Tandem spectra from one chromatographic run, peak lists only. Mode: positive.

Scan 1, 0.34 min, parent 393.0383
110.9742; 10
128.9845; 3
138.9691; 12
146.9957; 2
156.9803; 100
157.9830; 4
158.9781; 1
174.9908; 86
175.9944; 4
176.9928; 1
193.0013; 52
194.0053; 2
195.0038; 1
211.0125; 7
256.9950; 2
275.0067; 13
293.0175; 7

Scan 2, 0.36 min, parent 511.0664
138.9703; 3
156.9802; 54
157.9836; 5
174.9909; 65
175.9934; 3
178.9837; 2
193.0018; 43
211.0127; 10
256.9965; 13
275.0069; 100
276.0089; 8
277.0168; 4
293.0175; 57
294.0201; 4

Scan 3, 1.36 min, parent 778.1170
90.9781; 9
144.0804; 100
155.0672; 5
157.0835; 35
158.0827; 6
161.1058; 37
162.1084; 6
622.0319; 25

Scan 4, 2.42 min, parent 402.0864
86.0948; 3
91.0523; 6
110.0754; 2
119.0483; 19
120.0524; 3
123.0524; 3
124.0377; 19
139.0057; 3
147.0433; 100
148.0459; 11
170.9243; 3
256.0460; 3
279.0510; 20
280.0492; 4

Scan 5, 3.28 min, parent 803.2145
127.0388; 8
145.0314; 4
177.0547; 100
241.0846; 5
303.0488; 27
304.0578; 4
321.1005; 17
339.1079; 29
340.1097; 5
622.0286; 5

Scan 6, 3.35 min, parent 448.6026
139.0401; 7
147.0479; 7
175.0385; 20
201.0034; 7
207.0636; 100
208.0674; 16
247.0607; 6
287.0564; 46
287.8092; 7
288.0524; 8
314.8584; 7
316.0521; 8
325.0054; 14
343.0157; 11
351.1068; 7
361.0220; 49
369.1164; 10
379.0364; 20
380.0363; 14
401.2684; 7
403.0287; 10
439.0368; 8

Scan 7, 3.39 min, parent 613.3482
90.9771; 9
120.0825; 7
187.1441; 5
466.0175; 6
592.3911; 7
613.3408; 100

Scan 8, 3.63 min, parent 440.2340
144.0668; 4
152.9823; 4
241.8644; 4
245.1366; 5
267.0608; 5
273.1372; 10
274.1807; 5
285.0707; 5
317.1565; 6
318.1695; 100
319.1733; 23
365.0765; 4
428.1361; 8

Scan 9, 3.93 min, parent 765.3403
207.0723; 5
501.2018; 5
519.1973; 100
520.2012; 16
569.0437; 5
622.0370; 5
640.2506; 9
641.2631; 15
643.2653; 9
644.0090; 9
762.4940; 4
763.3227; 9

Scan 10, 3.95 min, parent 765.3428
87.1027; 5
140.0679; 5
361.0920; 6
519.1956; 100
520.2025; 34
521.2055; 8
640.2504; 10
641.2585; 18
642.2706; 14
643.2720; 14
644.0074; 5
644.2620; 6
749.3277; 5
763.3207; 4
765.3405; 55

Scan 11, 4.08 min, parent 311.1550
109.0439; 100
110.0495; 7
116.0494; 13
129.0677; 4
140.0465; 7
156.0844; 4
166.0649; 3
219.0606; 4
221.0667; 16
222.0672; 6
233.0829; 3
234.0722; 18
235.0845; 8
238.0707; 6
240.0784; 5
242.0978; 5
246.0745; 9
247.0794; 22
248.0844; 5
250.0977; 3
261.0966; 4
262.1026; 8

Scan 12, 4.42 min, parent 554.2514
148.0029; 1
500.2184; 2
518.2284; 2
519.2226; 1
520.2291; 1
536.2358; 10
537.2393; 3
538.2342; 1
554.2459; 100

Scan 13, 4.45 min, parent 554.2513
484.2524; 1
500.2245; 2
502.2489; 1
518.2308; 3
536.2362; 13
537.2393; 4
538.2363; 2
554.2460; 100

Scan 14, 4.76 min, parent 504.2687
244.1302; 1
301.1614; 1
337.2533; 1
351.9346; 1
440.2603; 1
442.2646; 2
442.7467; 1
450.2371; 1
451.2387; 1
458.2568; 2
468.2446; 4
474.2488; 1
480.7359; 1
486.2492; 14
487.2559; 3
488.2567; 1
504.2616; 100

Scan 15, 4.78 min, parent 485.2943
209.1317; 2
213.1657; 4
225.1631; 2
227.1416; 3
227.1821; 2
241.1924; 2
319.2409; 10
320.2420; 3
337.2539; 24
338.2560; 5
339.2576; 2
412.2842; 100
413.2856; 34
414.2902; 4
430.2955; 26
431.2945; 8
432.3071; 2
448.3074; 9
466.3159; 4
470.2866; 11
471.2922; 2
485.2905; 3

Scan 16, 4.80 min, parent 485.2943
158.0797; 5
159.1122; 3
199.1462; 5
209.1336; 5
227.1470; 4
295.2024; 4
319.2420; 15
320.2451; 4
337.2513; 38
338.2578; 5
412.2856; 100
413.2824; 34
414.2789; 5
430.2950; 32
431.2982; 10
448.2971; 5
452.2813; 4
465.2483; 5
470.2880; 16
471.2926; 7
475.7568; 4
483.2610; 10

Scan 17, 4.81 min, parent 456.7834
147.1125; 27
247.1717; 14
318.0112; 14
337.2533; 24
355.2667; 100
356.2689; 40
373.2747; 26
437.2457; 23
447.2727; 16
454.2683; 13

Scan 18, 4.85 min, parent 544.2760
80.9461; 5
409.1883; 4
501.2045; 4
524.2305; 5
526.2550; 6
527.2597; 6
544.2712; 100

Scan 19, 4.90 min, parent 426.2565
129.0580; 17
140.0659; 21
245.1569; 31
248.1495; 17
248.9508; 17
249.1798; 19
311.2104; 23
317.2296; 23
335.2456; 24
336.2367; 43
353.2422; 100
354.2461; 35
371.2580; 61
389.2594; 30
409.2323; 23

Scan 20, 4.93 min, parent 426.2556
72.0796; 56
143.0840; 55
162.9170; 54
180.9279; 51
334.8452; 54
353.2513; 100
364.9357; 53
371.2592; 70
400.8995; 66

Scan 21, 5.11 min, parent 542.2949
162.1118; 100
163.1157; 12
279.0370; 5
381.1852; 10
462.8076; 5
483.2095; 12

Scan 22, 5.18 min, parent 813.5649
213.1637; 2
337.2486; 2
353.2524; 5
354.2474; 2
355.2631; 94
356.2662; 19
371.2598; 21
372.2603; 4
373.2729; 100
374.2766; 15
390.2647; 3
391.2712; 2
617.6810; 2

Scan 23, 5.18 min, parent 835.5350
355.2630; 13
356.2661; 3
373.2748; 15
374.2768; 4
391.2852; 3
426.3209; 6
427.3217; 2
429.2607; 24
430.2648; 7
431.2766; 100
432.2813; 19
449.2889; 6
450.2931; 2
632.4103; 2
632.9233; 1

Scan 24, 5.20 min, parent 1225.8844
355.2630; 11
356.2681; 2
373.2739; 40
374.2770; 10
375.2818; 1
391.2845; 6
392.2850; 1
781.5646; 2
782.5660; 1
799.5708; 12
800.5765; 6
801.5782; 2
817.5833; 100
818.5862; 53
819.5893; 14
820.5934; 3

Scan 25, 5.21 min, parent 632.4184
337.2510; 3
355.2631; 100
356.2665; 27
357.2708; 4
373.2733; 43
374.2774; 10
410.2597; 4
410.7577; 2
419.2644; 4
419.7656; 2
428.2682; 9
428.7679; 3
431.2768; 7
437.2724; 6
447.2393; 6
465.2527; 12
466.2518; 2
483.2665; 3
614.4045; 3
623.4057; 4
623.9077; 4
632.4125; 3

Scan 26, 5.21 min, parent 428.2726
145.1005; 1
147.1167; 2
159.1167; 3
161.1300; 2
199.1488; 2
213.1641; 2
227.1436; 2
227.1795; 2
245.1542; 4
247.1692; 2
259.1700; 1
261.1849; 1
273.1854; 1
319.2420; 2
337.2522; 4
338.2546; 1
355.2632; 100
356.2668; 27
357.2693; 4
373.2732; 7
374.2795; 2
411.2234; 3

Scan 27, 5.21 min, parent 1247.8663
373.2739; 3
426.3229; 3
427.3264; 1
431.2777; 27
432.2816; 6
449.2879; 1
632.4131; 4
632.9115; 2
633.4128; 1
817.5832; 5
818.5886; 6
819.5828; 1
834.6107; 1
835.6113; 2
836.5577; 1
837.5564; 1
839.5665; 100
840.5690; 51
841.5716; 14
842.5725; 3
855.5288; 3
856.5322; 2

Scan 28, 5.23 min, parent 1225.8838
355.2652; 10
356.2710; 2
373.2733; 41
374.2769; 11
375.2788; 3
391.2864; 5
781.5583; 4
782.5741; 1
783.5757; 1
799.5776; 10
800.5781; 7
801.5716; 3
802.5939; 1
817.5836; 100
818.5876; 57
819.5870; 12
820.5977; 3

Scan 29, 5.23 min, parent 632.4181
337.2534; 4
355.2628; 100
356.2661; 34
357.2716; 4
373.2720; 41
374.2800; 10
375.2787; 3
401.2542; 5
410.2602; 8
410.7622; 3
419.2658; 4
419.7661; 4
428.7658; 5
431.2781; 12
437.2725; 5
447.2407; 8
465.2529; 16
466.2541; 6
483.2594; 3
614.8973; 3
623.4010; 5
632.4113; 4

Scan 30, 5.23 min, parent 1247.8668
373.2809; 2
374.2771; 1
426.3301; 2
427.3235; 2
431.2783; 29
432.2785; 7
433.2820; 2
449.2909; 3
632.4154; 5
817.5983; 4
818.5833; 5
834.6025; 3
835.6344; 2
836.6141; 3
837.5694; 2
839.5653; 100
840.5649; 54
841.5665; 16
842.5696; 3
856.5247; 2

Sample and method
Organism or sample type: Homo sapiens
Acquired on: maXis
Preparation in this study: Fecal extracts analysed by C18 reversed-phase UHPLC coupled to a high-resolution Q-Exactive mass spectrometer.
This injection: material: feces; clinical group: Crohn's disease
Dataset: IBD Severity Part 2 Human Samples
Tags: Human, IBD, Fecal, Serum
